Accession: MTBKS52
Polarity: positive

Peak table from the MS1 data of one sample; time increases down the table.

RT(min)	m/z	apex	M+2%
14.75	468.476	1.5e1	-
14.75	564.567	1.2e1	-
14.75	100.968	8.9e0	-
14.75	509.507	8.1e0	-
14.75	551.541	6.1e0	-
14.75	102.514	5.5e0	-
14.76	536.516	1.1e1	-
14.76	109.524	5.1e0	-
14.76	245.890	3.1e1	-
14.76	506.484	1.7e1	-
14.76	101.020	8.1e0	-
14.76	586.522	7.3e0	-
14.76	182.195	7.1e0	-
14.76	128.959	6.1e0	-
14.76	111.981	5.1e0	-
14.77	651.661	7.1e0	-
14.78	101.077	3.6e1	-
14.78	539.213	2.4e1	-
14.78	110.024	1.9e1	-
14.79	522.519	1.7e1	-
14.79	610.632	1.2e1	-
14.79	625.658	6.1e0	-
14.80	538.548	2.0e1	-
14.80	635.625	1.0e1	-
14.81	313.274	3.6e1	-
14.81	284.923	3.5e1	-
14.81	594.605	1.6e1	-
14.82	241.896	3.1e1	-
14.82	494.483	2.5e1	-
14.82	518.473	1.5e1	-
14.82	113.968	1.2e1	-
14.82	101.009	1.2e1	-
14.82	523.510	1.0e1	-
14.84	548.529	1.8e1	-
14.84	117.962	9.2e0	-
14.84	557.476	6.1e0	-
14.85	586.556	1.3e1	-
14.85	621.600	1.1e1	-
14.85	528.570	9.8e0	-
14.85	215.905	7.7e0	-
